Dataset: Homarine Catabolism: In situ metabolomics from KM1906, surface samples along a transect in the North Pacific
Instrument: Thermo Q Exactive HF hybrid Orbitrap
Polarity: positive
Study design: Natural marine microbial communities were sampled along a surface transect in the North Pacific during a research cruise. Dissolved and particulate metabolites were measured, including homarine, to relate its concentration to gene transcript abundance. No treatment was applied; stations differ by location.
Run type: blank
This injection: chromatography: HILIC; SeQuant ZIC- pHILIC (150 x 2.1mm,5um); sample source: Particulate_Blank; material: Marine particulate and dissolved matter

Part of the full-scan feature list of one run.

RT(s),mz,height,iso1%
668,157.074,1.4e6,7
668,313.001,6.4e5,-
668,111.069,5.2e5,-
668,151.036,2.0e5,-
668,314.998,1.9e5,-
668,166.071,1.6e5,-
668,414.981,1.6e5,39
669,139.018,4.1e5,-
669,60.058,2.7e5,-
669,437.997,1.8e5,-
670,97.992,4.0e5,-
671,82.014,2.5e6,3
671,126.042,2.4e5,-
671,142.002,1.5e5,-
672,181.031,4.1e6,-
672,183.029,1.1e6,-
672,239.022,9.8e5,-
672,199.042,7.5e5,-
672,158.015,5.3e5,-
672,140.004,5.3e5,-
672,269.011,4.7e5,25
672,241.019,3.8e5,-
672,83.015,3.7e5,-
672,314.002,2.0e5,-
672,200.042,2.0e5,-
673,309.041,7.2e5,-
674,201.039,2.3e5,-
675,166.065,2.3e6,7
675,165.068,1.6e6,-
675,225.021,1.0e6,26
676,165.071,4.9e5,-
676,237.988,2.6e5,-
676,124.038,2.3e5,-
677,95.044,4.5e5,-
679,83.061,6.4e5,8
680,60.058,1.5e5,-
684,114.092,6.0e5,-
686,92.038,6.2e5,-
686,171.113,3.3e5,-
688,353.937,1.7e5,-
693,114.559,1.6e5,-
694,75.056,2.7e5,-
696,296.046,1.4e6,-
696,338.342,6.2e5,-
696,88.076,3.3e5,-
696,160.181,2.0e5,13
698,61.040,2.9e5,-
700,372.191,1.4e6,-
700,377.146,7.5e5,-
700,371.187,2.1e5,-
700,86.061,1.7e5,-
702,60.045,3.1e5,-
702,377.133,2.6e5,16
703,104.071,1.0e6,-
703,207.124,2.6e5,-
703,97.992,2.6e5,-
705,239.139,2.0e5,-
706,61.040,3.1e5,-
709,124.087,3.6e5,-
709,97.992,2.9e5,-
711,269.035,1.8e5,-
712,353.056,7.0e5,-
712,83.061,6.4e5,-
725,62.061,1.0e6,-
728,83.061,6.0e5,-
730,118.087,8.8e5,-
731,88.076,3.2e5,-
732,60.058,1.5e5,-
735,114.092,6.2e5,-
743,114.559,1.9e5,-
747,95.044,4.6e5,-
751,372.191,1.1e6,-
751,418.160,3.4e5,-
751,111.092,1.9e5,-
752,83.061,6.0e5,-
755,227.082,1.5e5,-
758,73.533,1.5e5,-
763,72.082,2.1e5,-
763,112.062,1.5e5,-
767,60.058,1.4e5,-
768,95.044,4.5e5,-
768,88.076,3.0e5,-
776,141.001,3.5e5,-
777,83.061,5.4e5,-
782,339.346,1.7e5,-
797,95.044,4.4e5,-
799,60.058,1.8e5,-
806,166.046,9.0e5,-
806,83.061,5.4e5,-
807,112.062,2.0e5,-
810,118.035,2.3e5,-
812,122.007,5.0e5,13
814,100.025,1.9e6,13
814,60.058,2.0e5,-
816,318.112,3.4e5,-
816,119.069,1.5e5,-
818,182.078,1.7e5,-
822,83.061,5.8e5,-
822,95.044,4.7e5,-
822,142.055,2.1e5,-
